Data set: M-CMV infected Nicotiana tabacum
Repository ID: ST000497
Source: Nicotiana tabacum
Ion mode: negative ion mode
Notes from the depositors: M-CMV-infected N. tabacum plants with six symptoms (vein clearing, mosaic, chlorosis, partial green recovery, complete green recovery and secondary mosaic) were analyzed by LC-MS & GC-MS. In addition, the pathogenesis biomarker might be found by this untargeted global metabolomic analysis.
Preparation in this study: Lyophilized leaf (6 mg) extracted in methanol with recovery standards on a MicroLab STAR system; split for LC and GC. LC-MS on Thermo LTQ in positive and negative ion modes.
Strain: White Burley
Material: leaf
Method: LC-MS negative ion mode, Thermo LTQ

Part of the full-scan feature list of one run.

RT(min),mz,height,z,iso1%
1.68,391.1,1.0e3,-,-
1.69,369.2,4.7e3,1,28
1.69,492.9,8.5e2,1,36
1.69,417.3,6.9e2,-,-
1.70,369.2,3.3e3,1,40
1.70,304.2,1.2e3,-,-
1.71,146.0,4.9e3,-,-
1.71,251.0,4.9e3,-,-
1.71,111.1,1.9e3,-,-
1.71,244.2,1.5e3,-,-
1.71,384.2,9.4e2,-,-
1.71,571.4,8.6e2,-,-
1.71,82.5,8.5e2,-,-
1.71,530.4,7.8e2,-,-
1.71,388.5,6.9e2,-,-
1.72,272.1,1.9e3,1,29
1.72,367.2,1.9e3,1,38
1.72,373.2,1.2e3,-,-
1.72,529.3,1.2e3,-,-
1.72,393.1,1.2e3,-,-
1.72,433.1,1.2e3,1,41
1.73,328.1,5.0e3,-,-
1.73,352.1,1.5e3,-,-
1.73,488.3,7.0e2,-,-
1.73,354.9,3.5e3,1,18
1.73,351.1,2.1e3,-,-
1.73,190.3,1.6e3,-,-
1.73,419.1,1.2e3,-,-
1.73,666.3,1.1e3,1,41
1.73,489.2,8.3e2,-,-
1.73,365.2,7.7e2,-,-
1.73,350.5,6.7e2,-,-
1.74,201.1,5.3e3,-,-
1.74,217.1,4.2e3,-,-
1.74,358.2,8.5e2,-,-
1.74,300.3,7.8e2,-,-
1.75,301.1,4.7e3,1,16
1.75,243.1,2.6e3,-,-
1.75,293.1,1.4e3,-,-
1.75,429.1,1.4e3,-,-
1.76,372.1,4.0e3,-,-
1.76,403.2,1.2e3,-,-
1.77,338.5,8.6e2,-,-
1.77,435.3,8.2e2,-,-
1.77,263.1,4.6e3,1,23
1.77,385.2,2.5e3,1,24
1.77,447.3,2.1e3,1,29
1.77,285.1,1.1e3,-,-
1.78,279.2,1.4e3,-,-
1.79,233.0,1.9e3,-,-
1.79,398.1,1.7e3,-,-
1.79,262.3,1.6e3,-,-
1.79,369.2,1.0e3,-,-
1.80,343.1,5.3e3,-,-
1.80,335.1,1.2e3,-,-
1.80,317.5,1.0e3,-,-
1.80,336.3,7.4e2,-,-
1.80,406.5,7.3e2,-,-
1.81,370.2,9.9e2,-,-
1.81,291.0,8.2e2,-,-
1.81,314.2,7.6e2,-,-
1.82,361.0,9.5e2,-,-
1.82,350.7,7.4e2,-,-
1.82,504.2,5.6e3,1,26
1.82,400.3,6.8e2,-,-
1.84,287.1,1.3e3,-,-
1.84,315.1,7.6e2,-,-
1.85,391.1,9.3e2,-,-
1.85,379.0,9.1e2,-,-
1.86,421.1,9.2e2,-,-
1.86,381.1,2.1e3,-,-
1.86,196.0,1.2e3,-,-
1.87,387.2,1.2e3,-,-
1.87,295.1,9.2e2,-,-
1.87,436.7,7.0e2,-,-
1.88,111.1,1.9e3,-,-
1.89,155.0,3.3e3,-,-
1.89,504.2,3.1e3,1,38
1.89,311.2,1.3e3,-,-
1.90,345.1,2.4e3,-,-
1.90,405.2,1.7e3,1,28
1.90,160.2,1.2e3,-,-
1.90,329.2,9.3e2,-,-
1.91,433.2,3.0e3,1,30
1.91,403.2,2.3e3,1,31
1.91,228.9,2.1e3,-,-
1.91,346.2,1.1e3,-,-
1.91,246.1,8.8e2,-,-
1.91,333.8,8.6e2,-,-
1.91,304.0,7.8e2,-,-
1.91,279.0,3.5e3,1,16
1.91,230.1,2.7e3,-,-
1.91,342.2,2.7e3,1,34
1.91,232.1,2.2e3,-,-
1.91,315.1,2.0e3,-,-
1.91,244.1,1.6e3,-,-
1.91,142.1,1.5e3,-,-
1.91,452.1,1.4e3,1,24
1.91,240.1,1.3e3,-,-
1.91,384.2,1.3e3,-,-
